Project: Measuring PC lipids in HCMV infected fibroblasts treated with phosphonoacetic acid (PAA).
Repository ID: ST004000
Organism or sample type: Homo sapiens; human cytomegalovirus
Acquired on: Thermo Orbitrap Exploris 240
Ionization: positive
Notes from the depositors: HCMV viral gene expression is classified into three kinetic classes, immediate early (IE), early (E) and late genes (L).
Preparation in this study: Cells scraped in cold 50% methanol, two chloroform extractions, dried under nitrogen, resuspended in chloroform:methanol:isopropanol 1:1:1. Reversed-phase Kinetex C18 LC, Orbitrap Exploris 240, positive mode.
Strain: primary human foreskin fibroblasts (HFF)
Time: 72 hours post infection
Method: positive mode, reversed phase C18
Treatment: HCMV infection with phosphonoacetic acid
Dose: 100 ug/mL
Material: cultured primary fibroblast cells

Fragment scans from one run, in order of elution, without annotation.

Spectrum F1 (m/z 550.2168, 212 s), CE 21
88.1122|0.175
108.9624|0.189
149.9088|0.164
153.9045|0.186
203.0854|1.000
229.7739|0.170
342.3984|0.166
364.1257|0.165
449.7424|0.187
518.7387|0.158

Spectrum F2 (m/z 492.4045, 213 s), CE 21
60.8940|0.097
102.1277|1.000
157.8635|0.094
157.8974|0.099
202.0781|0.634
203.0825|0.123
232.2842|0.116
381.8686|0.090

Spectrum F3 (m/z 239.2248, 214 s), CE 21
102.1275|1.000
178.9339|0.115
202.0777|0.929
203.0833|0.104

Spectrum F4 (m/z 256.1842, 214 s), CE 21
194.0093|0.158
202.0775|0.131
256.1843|1.000

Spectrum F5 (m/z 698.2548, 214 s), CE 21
172.0835|0.163
202.0778|1.000
203.0851|0.206
221.0845|0.436
225.0425|0.309
239.0947|0.190
295.1028|0.349
369.1230|0.194
672.5582|0.160
698.2549|0.761

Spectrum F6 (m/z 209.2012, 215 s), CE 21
137.9645|0.022
149.0235|0.028
202.0774|0.135
209.2011|1.000

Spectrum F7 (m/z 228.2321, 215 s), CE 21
88.9956|0.057
202.0776|0.382
228.2320|1.000

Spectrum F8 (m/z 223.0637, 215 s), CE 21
68.9285|0.028
83.1196|0.029
95.8975|0.024
101.0944|0.028
149.0230|0.066
164.9306|0.029
187.8178|0.025
207.0331|0.083
223.0636|1.000

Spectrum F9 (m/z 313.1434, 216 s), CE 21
71.0198|0.276
91.0544|0.298
231.7624|0.293
252.2547|0.291
281.0514|0.382
299.0617|1.000

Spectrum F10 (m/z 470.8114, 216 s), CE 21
86.0003|0.736
89.0961|0.755
194.7735|0.956
235.2289|0.820
350.1407|1.000
381.8015|0.919
394.8486|0.973
421.1112|0.958
465.3199|0.827

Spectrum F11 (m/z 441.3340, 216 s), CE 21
92.8846|0.051
94.0094|0.050
187.0974|0.062
202.0897|0.123
275.7278|0.051
278.1621|0.055
308.3492|0.051
407.4787|0.057
441.3338|1.000

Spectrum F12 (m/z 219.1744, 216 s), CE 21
60.9856|0.045
76.9229|0.035
148.8747|0.035
219.1744|1.000

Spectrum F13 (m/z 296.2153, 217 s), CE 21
71.0637|0.057
90.9766|0.081
125.1072|0.240
129.9569|0.055
207.1857|0.376
247.1428|0.054
265.1043|0.056
281.0515|0.136
296.2155|1.000

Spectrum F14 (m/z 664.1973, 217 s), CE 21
146.1495|0.873
219.8673|1.000
254.8129|0.949
607.3904|0.929

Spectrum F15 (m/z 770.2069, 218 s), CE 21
88.8994|0.865
98.0988|1.000
104.8543|0.881
305.1747|0.847
404.6735|0.908

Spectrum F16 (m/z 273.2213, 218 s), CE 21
75.8915|0.137
117.0914|0.149
163.9359|0.158
175.1139|0.143
203.0861|0.908
255.9541|0.157
273.2221|1.000

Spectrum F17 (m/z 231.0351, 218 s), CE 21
71.9386|0.127
91.0517|0.120
96.9943|0.132
203.0857|0.966
217.0196|1.000
231.0350|0.948

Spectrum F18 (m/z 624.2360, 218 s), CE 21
88.0450|0.244
153.1755|0.255
162.8255|0.286
183.0757|0.261
221.0848|0.450
239.0943|0.273
270.1248|0.244
295.1022|0.504
446.3631|0.270
624.2341|1.000

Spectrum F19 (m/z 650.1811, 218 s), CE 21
80.9479|0.628
203.0969|0.863
287.7030|0.694
300.9679|0.647
304.1447|0.674
309.9636|0.670
452.9829|0.937
465.2038|0.624
499.0236|1.000
527.0575|0.718

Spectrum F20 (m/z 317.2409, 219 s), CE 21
67.0212|0.432
95.9854|0.365
102.1277|1.000
106.1304|0.374
144.1145|0.423
152.0390|0.397
299.1625|0.646

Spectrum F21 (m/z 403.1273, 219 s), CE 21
53.0286|0.112
55.9027|0.104
91.0736|0.110
262.9706|0.238
276.9863|1.000
354.8989|0.137
403.1264|0.408

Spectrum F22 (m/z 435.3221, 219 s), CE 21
58.3556|0.175
65.5182|0.153
80.9479|0.297
99.6383|0.168
203.0853|1.000
346.8280|0.210

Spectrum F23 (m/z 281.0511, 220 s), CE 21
239.1232|0.147
281.0510|1.000

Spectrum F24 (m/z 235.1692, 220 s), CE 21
179.1062|0.021
235.1691|1.000

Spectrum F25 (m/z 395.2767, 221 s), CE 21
56.8945|0.113
251.2183|0.104
254.3206|0.111
395.2761|1.000

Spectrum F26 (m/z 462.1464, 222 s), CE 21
72.0740|0.762
80.9478|1.000
224.9136|0.705
268.7180|0.745
274.8967|0.739
352.3005|0.749
423.1885|0.684

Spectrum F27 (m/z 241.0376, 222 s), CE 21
69.0387|0.335
77.9244|0.349
102.1278|1.000
233.2628|0.386

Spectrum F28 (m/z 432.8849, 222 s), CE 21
55.0361|0.144
59.0644|0.157
66.0976|0.145
89.8708|0.163
97.9896|0.152
98.9841|0.245
203.0857|1.000

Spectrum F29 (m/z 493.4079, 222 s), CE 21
99.0093|0.112
102.1277|0.305
184.0730|1.000
200.8401|0.118
202.0896|0.192
256.7656|0.112
319.0199|0.118
445.0486|0.178

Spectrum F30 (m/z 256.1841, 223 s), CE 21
102.0911|0.047
194.0095|0.150
203.0854|0.128
256.1843|1.000

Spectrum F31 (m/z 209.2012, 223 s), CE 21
91.9006|0.018
92.9611|0.018
149.0236|0.025
209.2012|1.000

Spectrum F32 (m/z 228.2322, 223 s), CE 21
53.9785|0.045
54.9538|0.049
79.9255|0.042
90.0929|0.045
143.8210|0.043
151.8290|0.042
203.0852|0.327
228.2323|1.000

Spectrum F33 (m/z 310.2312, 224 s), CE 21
56.0355|0.197
76.9001|0.169
129.1316|0.190
195.2426|0.175
199.7626|0.204
207.1857|0.620
310.2311|1.000

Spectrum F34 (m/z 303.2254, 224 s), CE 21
61.0587|0.550
79.9408|0.561
82.9933|0.614
102.1278|1.000
129.8856|0.556
137.8287|0.592

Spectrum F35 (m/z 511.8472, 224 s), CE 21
79.0368|0.764
110.0972|1.000
142.9068|0.794
201.0430|0.871
238.7341|0.835
327.0739|0.850
396.4376|0.996
499.0642|0.815

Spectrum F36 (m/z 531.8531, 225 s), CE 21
126.0884|0.180
152.1706|0.193
183.9635|0.216
203.0856|1.000
259.9977|0.196
299.8773|0.201
419.7485|0.195
424.3764|0.178
442.1957|0.185
515.3580|0.204

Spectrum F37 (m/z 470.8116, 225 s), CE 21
60.0225|0.403
184.9763|0.416
202.0898|1.000
214.8723|0.442
420.1330|0.504

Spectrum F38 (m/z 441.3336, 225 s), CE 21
240.9432|0.051
338.2904|0.050
430.9572|0.060
441.3343|1.000

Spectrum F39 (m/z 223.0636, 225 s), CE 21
56.9712|0.030
64.9741|0.031
114.9292|0.032
149.0235|0.056
202.0779|0.217
207.0326|0.087
223.0638|1.000

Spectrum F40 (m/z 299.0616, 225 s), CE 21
98.9025|0.138
202.0778|1.000
206.1305|0.156
281.0515|0.373
283.0497|0.257
285.0690|0.167
290.1906|0.160
299.0626|0.530

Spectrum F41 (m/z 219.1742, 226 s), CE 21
58.9383|0.039
67.9052|0.043
77.9801|0.040
190.9879|0.040
202.0776|0.321
203.0849|0.052
219.1744|1.000

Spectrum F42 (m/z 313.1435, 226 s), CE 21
68.9293|0.136
76.9981|0.137
202.0776|1.000
281.0511|0.147
299.0621|0.700

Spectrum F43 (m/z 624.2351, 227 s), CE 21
164.0024|0.291
195.1794|0.268
221.0843|0.428
239.0961|0.444
250.1931|0.250
295.1025|0.343
369.1205|0.286
624.2363|1.000

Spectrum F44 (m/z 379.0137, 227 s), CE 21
78.8708|0.858
78.9199|0.788
109.0257|0.839
148.9678|0.757
202.0866|0.747
264.2917|0.838
337.9742|1.000
355.3981|0.771
359.2596|0.873

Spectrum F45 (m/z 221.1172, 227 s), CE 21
71.9485|0.068
90.9766|0.112
136.9758|0.066
182.8919|0.085
203.0855|0.085
211.8604|0.061
221.1173|1.000

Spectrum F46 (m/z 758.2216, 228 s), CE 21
149.0449|0.095
221.0845|0.090
281.0513|0.176
299.0617|0.337
355.0703|0.162
359.0288|0.170
415.0368|0.121
429.0881|0.166
503.1056|0.113
758.2218|1.000

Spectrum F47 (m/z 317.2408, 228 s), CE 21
102.1279|1.000
121.0860|0.418
158.1564|0.536
299.1627|0.638

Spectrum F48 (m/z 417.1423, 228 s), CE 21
214.2035|0.136
276.9860|0.376
291.0014|1.000
417.1428|0.622

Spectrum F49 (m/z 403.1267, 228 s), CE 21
262.9701|0.141
276.9865|1.000
396.4463|0.176
403.1276|0.409

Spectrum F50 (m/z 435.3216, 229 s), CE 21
70.1030|0.891
112.9690|1.000
118.1143|0.896
154.9791|0.846
173.8670|0.907
192.8169|0.942
356.9474|0.861

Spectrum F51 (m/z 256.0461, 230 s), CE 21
88.0758|0.182
194.0094|0.550
203.0856|0.490
256.0460|1.000

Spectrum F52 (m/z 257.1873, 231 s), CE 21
56.9265|0.102
79.0971|0.103
257.1879|1.000

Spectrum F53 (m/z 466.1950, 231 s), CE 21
50.9527|0.162
74.0965|0.195
88.1147|0.174
187.1904|0.155
203.0855|1.000
308.9250|0.172
329.7440|0.151
390.1907|0.160
412.8687|0.152
438.1544|0.206

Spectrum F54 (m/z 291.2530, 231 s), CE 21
89.0598|0.283
152.9130|0.171
203.0851|1.000
276.9865|0.226
291.2512|0.205

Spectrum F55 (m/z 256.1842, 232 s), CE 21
88.0757|0.050
194.0090|0.103
203.0853|0.086
256.1843|1.000

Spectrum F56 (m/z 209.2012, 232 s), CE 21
90.1114|0.019
98.0370|0.023
109.8520|0.023
149.0232|0.023
202.0666|0.039
209.2011|1.000

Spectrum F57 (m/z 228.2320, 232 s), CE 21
59.0504|0.049
164.8980|0.045
228.2323|1.000

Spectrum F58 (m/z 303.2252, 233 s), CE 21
102.1281|0.695
202.0899|0.966
237.1335|1.000

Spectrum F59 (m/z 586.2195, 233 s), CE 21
110.9781|0.157
162.0668|0.149
203.0851|1.000
331.8791|0.154
379.9156|0.146
434.6631|0.150
552.8629|0.149

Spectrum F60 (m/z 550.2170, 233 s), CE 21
78.9843|0.771
80.9479|1.000
94.0385|0.626
101.9377|0.743
175.9113|0.760
458.2175|0.666
